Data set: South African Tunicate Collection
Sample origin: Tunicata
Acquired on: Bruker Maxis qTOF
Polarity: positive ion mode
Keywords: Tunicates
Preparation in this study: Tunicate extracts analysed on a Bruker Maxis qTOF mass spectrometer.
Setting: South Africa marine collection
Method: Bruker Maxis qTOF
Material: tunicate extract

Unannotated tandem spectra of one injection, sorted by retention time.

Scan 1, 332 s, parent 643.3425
205.1529=77
311.1873=52
333.1650=999
334.1678=345
335.1815=82
337.1060=104
412.2832=71
485.2999=81
505.2875=80
510.2794=53

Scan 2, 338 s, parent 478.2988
107.0838=109
147.1187=81
211.1460=110
265.1476=92
284.1506=113
292.1255=88
319.2389=108
337.2517=218
338.2610=132
339.2643=93
349.2263=85
370.2084=88
376.7107=116
410.2751=242
412.2837=334
413.2903=117
424.2624=999
424.7687=359
425.2685=189
430.2964=172
431.3051=86
433.2680=423
433.7693=481
433.8780=97
442.2711=306
442.7705=293
451.2800=117
451.7894=108
452.2755=113
454.2500=104
460.2864=117
460.7815=164
466.3101=97
470.2730=94
472.2592=181
475.2273=101

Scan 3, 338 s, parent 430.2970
96.0753=83
105.0671=72
107.0871=145
114.0616=83
119.0854=79
143.0846=123
157.1020=144
158.0844=115
159.1160=122
161.0930=79
199.1460=107
207.1099=81
209.1299=176
212.1462=72
213.1613=188
215.1782=97
223.1458=76
227.1409=91
227.1765=142
230.1637=92
235.1501=74
237.1600=99
241.1955=129
243.1751=88
293.2339=81
294.2369=97
319.2425=169
320.2415=87
337.2507=436
338.2509=91
355.1945=103
356.2710=139
412.2848=999
413.2889=191
414.2886=110
415.2946=84

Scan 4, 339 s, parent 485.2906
145.1017=83
158.0808=84
159.1151=90
199.1452=64
209.1345=112
211.1467=62
213.1674=74
225.1662=112
227.1425=198
227.1784=86
229.1575=72
239.1751=68
243.1752=78
261.1018=72
304.1891=76
316.6593=56
319.2402=250
320.2425=129
337.2510=455
338.2538=118
412.2831=617
413.2822=226
414.2732=64
430.2935=691
431.2946=240
432.2978=73
448.3054=417
449.3055=143
466.3146=999
467.3162=208
468.3221=81
470.2879=288
474.2578=89
476.2851=92
483.3165=61
485.2881=389

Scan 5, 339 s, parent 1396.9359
412.2851=401
413.2858=126
414.2990=46
430.2930=470
431.2946=259
432.3008=41
448.3037=357
449.3085=205
466.3164=999
467.3163=326
468.3199=43
469.3199=83
931.6174=589
932.6240=356
933.6293=106
934.6440=41
1396.9296=85

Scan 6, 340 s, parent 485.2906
158.0816=64
171.1058=68
172.1302=73
175.1597=92
185.1341=95
199.1445=135
201.1650=69
204.1871=75
209.1203=88
211.1470=98
225.1658=88
227.1384=65
232.1638=80
241.1953=67
255.1647=74
261.1039=112
293.2270=125
319.2421=113
337.2498=197
338.2574=93
382.4143=74
412.2833=635
413.2772=218
430.2927=270
431.3004=403
448.3062=348
449.3070=87
450.3311=68
466.3154=999
466.3971=75
467.3238=180
468.3116=89
470.2884=210
474.2594=88
483.3334=68
485.2956=299

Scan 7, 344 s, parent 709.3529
149.0591=192
163.1114=422
261.0780=358
262.0814=269
279.0895=316
280.0950=148
297.1033=368
298.1029=158
357.0889=605
358.0954=259
375.1012=881
393.1128=929
394.1168=149
413.1527=295
449.1630=141
463.1340=180
464.1307=135
483.2024=609
484.2108=466
485.2072=245
487.2070=178
505.1435=552
506.1517=216
523.1531=360
541.1617=903
542.1652=177
579.2183=177
597.2279=999
598.2279=383
599.2281=147
635.2731=181
636.2791=162
653.2899=968
654.2933=460
655.2824=159
709.3528=837

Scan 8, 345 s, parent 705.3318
149.0617=40
163.1103=54
261.0810=263
279.0895=428
280.0939=57
297.1007=246
301.0890=53
333.1707=42
357.0888=137
375.0994=193
393.1139=230
394.1180=57
413.1583=52
463.1279=41
483.2047=999
484.2094=204
485.2153=89
505.1425=123
523.1605=54
541.1619=112
542.1669=50
597.2270=169
598.2164=41
653.2921=222
654.2952=57

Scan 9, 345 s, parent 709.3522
107.0490=234
149.0596=294
163.1120=428
164.1132=122
261.0784=178
262.0815=122
279.0909=447
280.0898=173
283.0797=107
297.1000=222
357.0903=263
375.1011=607
376.1030=101
393.1120=999
394.1137=140
396.1110=99
413.1526=185
463.1333=98
469.2090=111
483.2043=508
484.2065=266
485.2105=150
505.1433=371
523.1535=130
524.1471=165
541.1630=488
542.1688=167
579.2177=140
580.2191=112
597.2285=335
598.2292=171
635.2786=122
653.2889=505
654.2939=292
691.3390=122
709.3502=415

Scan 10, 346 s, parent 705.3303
149.0606=95
149.0806=68
163.1104=190
164.1236=65
199.1613=65
261.0783=613
262.0838=65
279.0899=565
280.0923=141
295.7364=78
297.1012=381
298.1077=84
315.1094=111
333.1740=143
357.0951=120
375.1014=254
376.1011=93
393.1107=630
394.1236=69
413.1524=83
454.2999=69
463.1317=86
469.2137=122
483.2038=999
484.2059=259
487.2118=96
505.1443=169
505.2243=73
519.2011=74
523.1531=121
541.1666=223
579.2093=77
597.2256=269
635.2792=114
653.2867=571
691.3561=70

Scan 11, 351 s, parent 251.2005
105.0727=68
120.0887=46
122.0739=54
136.0856=112
149.0943=133
163.1112=53
164.1136=56
165.1255=65
175.0755=100
177.0891=107
193.0676=68
195.0635=62
233.1129=58
233.2257=66
235.1309=73
235.1748=57
249.1842=61
249.2203=999

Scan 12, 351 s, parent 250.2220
113.1332=226
123.0769=166
136.0682=326
136.0879=300
145.1009=211
149.0964=278
163.1131=362
173.1284=229
189.1783=152
194.2189=229
205.0819=248
208.1378=233
210.1903=178
215.0783=181
231.1772=166
248.1255=181
248.2070=192
248.2362=455
250.2239=999

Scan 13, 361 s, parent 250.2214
109.0728=173
122.0684=152
122.1065=173
129.0746=243
133.1010=167
135.0811=114
136.0905=337
137.0940=155
149.0184=149
150.1015=299
151.1076=123
159.0774=167
164.1190=287
173.0984=237
179.0450=167
180.1471=144
189.1277=202
191.1044=111
194.1606=167
232.2017=138
248.2090=193
250.2221=999

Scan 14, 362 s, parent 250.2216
123.0788=351
123.1207=313
127.1125=450
136.0898=633
137.0995=397
149.0968=549
151.1089=389
166.2092=465
170.1060=442
177.1293=328
177.1684=465
179.1422=397
184.9636=626
188.1214=435
205.1594=427
231.1777=420
232.0607=458
233.1144=297
234.1650=435
248.2084=778
250.2211=999

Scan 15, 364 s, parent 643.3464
149.0551=46
331.1522=62
333.1661=999
334.1682=217
335.1830=360
336.1870=43
337.1037=168

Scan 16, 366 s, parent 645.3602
333.1670=999
334.1718=244
335.1828=710
336.1853=197
337.1036=220

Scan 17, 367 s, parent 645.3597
137.0628=54
149.0566=50
239.1230=42
255.1836=54
295.1873=71
297.0916=60
311.1814=82
313.2049=42
315.1215=57
317.1739=42
331.1109=42
333.1681=999
334.1714=213
335.1793=557
335.2318=84
336.1828=97
337.1046=705
337.2002=43
338.1085=116
351.1428=80
630.3394=58
631.3235=64

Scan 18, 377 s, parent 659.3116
139.0350=54
144.0653=55
209.1317=52
293.0672=133
294.0922=59
311.0822=47
311.1802=58
323.1506=79
325.7877=55
331.1280=93
333.1666=456
334.1715=69
335.1950=53
347.2160=81
349.1401=999
350.1417=228
351.0833=54
351.1404=73
351.1837=65
351.2136=123
367.1410=268
368.1508=95
369.1552=46
385.1501=209
385.1961=54
406.1598=56
504.2132=59
505.2320=52
566.1807=55
585.2054=59
641.3525=61
645.3094=104
646.3323=44
657.2855=68
657.3751=51
659.3054=685

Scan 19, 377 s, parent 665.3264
237.1141=51
243.0211=48
255.0744=52
269.0929=66
271.0867=89
293.0667=62
297.0900=158
299.0881=284
300.0815=85
311.2080=90
317.0994=95
333.1678=411
334.1675=68
337.1036=47
337.1349=70
350.1425=98
353.0924=58
353.1242=124
353.1560=125
355.1475=999
355.2490=77
356.1479=305
357.1517=53
357.1980=79
359.2177=65
367.1434=63
371.1617=70
372.1656=86
373.1547=106
393.1172=65
511.7061=56
645.3202=315
646.3248=100
647.3352=88
663.2485=81
665.3234=139

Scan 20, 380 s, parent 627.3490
236.9886=44
275.1293=40
317.1341=57
317.1766=47
318.1718=59
319.1890=70
321.2130=50
333.1663=999
334.1703=282
335.1794=67
337.1029=153

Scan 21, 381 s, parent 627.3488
145.0936=54
149.0588=41
277.1044=78
310.2122=56
311.2557=51
317.1687=157
318.1718=52
321.2353=52
333.1675=999
334.1703=200
335.1759=84
337.1055=263
338.1075=86
389.1091=56
394.1271=54
463.1210=57
621.3094=47

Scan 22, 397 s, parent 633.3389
270.2262=57
299.1012=56
316.2014=40
319.2321=43
320.1549=54
333.1722=146
336.1783=100
337.1043=999
337.2395=77
338.1089=186
338.1505=50
339.1097=87
339.1566=277
339.2516=64
340.1727=97
341.1612=50
395.1902=54
409.1441=40
523.7357=53
613.3262=56
629.3278=42
631.3428=44

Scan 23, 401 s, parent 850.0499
119.0837=58
281.1487=50
299.1160=66
303.1209=53
415.2042=134
416.2097=145
432.2436=105
433.2530=52
437.1918=999
438.1920=280
538.3271=75
808.0092=271
836.5618=78

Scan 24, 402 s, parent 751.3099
337.1079=96
437.1930=999
438.0993=41
438.1951=249
439.2004=153

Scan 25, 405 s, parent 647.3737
333.1677=227
335.1819=262
336.1798=121
337.1043=999
338.1080=130

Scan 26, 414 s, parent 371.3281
105.0338=181
133.1033=84
149.0584=999
155.0670=92
268.2637=306
269.2650=53
304.7964=81
315.1251=123
349.1074=93
369.1278=63

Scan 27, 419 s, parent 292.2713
105.0682=290
123.0706=230
135.0793=345
136.0836=400
137.1024=235
147.1150=250
150.1050=210
151.1112=470
163.1166=300
175.0728=300
175.1083=570
176.1428=285
177.0923=540
179.1076=245
191.1049=220
219.1071=480
219.1821=220
221.1178=694
231.1376=230
232.1425=195
233.1439=250
233.1922=415
243.1111=310
244.1852=305
249.1516=330
257.1827=300
267.1975=295
275.1999=250
276.1661=300
277.1795=260
279.0924=190
280.0991=195
290.1520=220
290.2829=475
292.2695=999

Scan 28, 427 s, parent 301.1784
147.1200=30
149.0979=27
159.1147=23
183.1021=24
189.0535=43
203.1438=31
209.1890=47
245.1138=33
279.0876=40
280.0878=21
281.1523=20
283.1749=25
297.0981=22
299.1615=170
301.1769=999

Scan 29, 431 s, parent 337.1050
129.0120=27
133.1011=37
135.0423=34
138.0705=34
160.9921=32
165.0161=25
179.0650=24
179.1118=22
221.1145=47
225.0263=24
225.0912=41
265.1833=22
293.1620=24
297.0909=25
299.1600=21
320.3034=52
335.1798=79
335.2175=34
335.2907=29
337.1042=999

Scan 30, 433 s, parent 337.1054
102.0768=34
105.0723=34
107.0838=37
110.0971=34
126.0876=47
135.0146=36
179.1035=33
193.0875=22
214.7631=34
247.1240=23
291.2242=29
293.1679=48
299.1564=40
303.2298=22
317.2087=22
318.2815=26
321.2395=49
321.2911=24
335.1200=41
335.1768=73
335.2204=39
335.2894=35
337.1036=999

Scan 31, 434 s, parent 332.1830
105.0345=66
109.1019=89
121.0080=47
133.0659=59
149.0600=419
150.0636=49
153.1340=66
159.9742=63
163.1109=51
187.0797=65
194.1163=86
219.0630=71
289.1372=43
298.0872=43
323.1529=63
330.3055=57
332.1795=999

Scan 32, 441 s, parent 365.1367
133.0987=51
149.0296=60
157.0806=68
161.0918=44
163.0806=52
171.0990=38
228.1208=52
305.1718=41
307.1291=40
308.1013=44
325.1454=42
331.1682=39
343.1368=46
362.2179=43
362.2985=42
365.1360=999

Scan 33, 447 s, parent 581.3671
229.2216=75
243.0901=57
272.2208=71
295.1785=53
295.2242=53
303.2292=68
307.0863=48
315.1796=53
333.1655=46
334.1804=56
337.1036=148
341.1984=79
356.2020=59
365.1355=55
385.2390=71
422.8181=76
541.8309=75
545.0856=77
578.2979=89
578.4250=57
581.3636=999

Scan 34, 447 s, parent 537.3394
165.1315=89
206.0970=87
209.1863=83
271.1423=109
275.1666=57
275.9546=90
277.1709=87
280.1378=66
280.2031=55
281.1306=64
281.2433=209
294.1208=98
313.1473=69
317.1717=111
317.2190=70
331.2323=57
333.1705=86
337.1073=58
349.1705=86
363.1926=83
377.1895=90
485.2412=86
537.3393=999

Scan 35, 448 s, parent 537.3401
151.0418=54
164.9272=54
186.0852=79
195.0689=56
204.0806=54
235.1680=39
241.2233=54
243.1356=41
245.0730=41
245.1158=43
247.0918=40
267.2008=55
267.2469=46
271.1293=54
281.2417=118
282.2445=44
299.1941=73
301.1356=63
302.1720=46
315.1544=42
317.2294=71
319.2141=55
325.1304=68
325.1654=40
329.1659=58
340.1558=51
368.2321=55
373.1487=58
391.7596=49
418.2464=54
495.2938=58
499.2365=42
534.3605=61
535.3212=46
535.4059=41
537.3380=999

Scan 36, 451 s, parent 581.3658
131.0851=22
149.0540=26
235.1675=30
243.1252=20
259.1120=39
269.2116=32
273.1570=26
275.1129=22
279.2211=17
293.1498=22
295.0154=27
299.1749=17
313.1584=23
317.1716=18
317.2060=37
318.2214=18
319.0919=25
323.2138=17
333.1664=41
335.1821=17
337.1020=61
338.1234=22
351.1329=18
352.1312=15
365.1363=15
369.1030=17
444.5147=22
578.4203=41
581.3669=999

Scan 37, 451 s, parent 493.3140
171.0637=27
186.0852=29
200.1055=27
215.0869=29
223.0915=24
223.1724=19
235.1416=22
235.1673=256
236.1687=70
239.1379=25
243.1485=30
249.1863=45
257.1528=48
258.1502=25
259.1161=29
261.1826=22
269.2136=24
271.1514=24
275.1573=36
281.2423=59
282.2042=34
287.1455=21
293.2072=24
313.2467=28
319.1504=35
368.3086=31
404.0041=31
421.2177=38
474.4072=30
491.2885=36
493.3140=999

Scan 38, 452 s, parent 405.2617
102.9989=50
145.0242=66
195.0654=64
195.1723=47
207.0634=50
211.1690=95
217.1645=91
233.1445=46
235.1694=73
289.6970=83
294.1432=52
296.2031=64
336.1441=57
343.2135=47
349.2228=72
385.3017=95
389.2727=50
403.2348=79
403.2767=65
405.2607=999

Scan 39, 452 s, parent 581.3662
179.1462=16
184.0723=17
186.0875=12
243.1251=12
245.1609=14
269.0573=16
269.2082=20
281.2516=14
297.0942=10
299.1567=24
300.1695=11
301.1357=10
302.1791=14
303.1349=19
317.2099=11
319.2287=22
321.1068=12
323.1404=10
323.2183=11
326.1362=23
333.1713=12
345.1836=19
365.1342=24
387.2105=12
422.1359=17
433.3152=16
469.2426=11
470.2380=13
525.2922=11
561.4047=11
563.4184=11
577.2867=12
578.4016=15
579.3527=13
581.3662=999

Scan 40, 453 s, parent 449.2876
142.0551=26
156.0758=64
171.0942=45
173.0741=29
199.0976=53
211.1689=46
217.1555=26
233.1772=39
237.1894=36
243.1220=26
251.1924=54
255.1394=37
267.1327=53
338.1475=37
359.2619=37
410.2805=41
433.2395=30
439.2347=37
446.2643=26
447.2740=52
449.2868=999
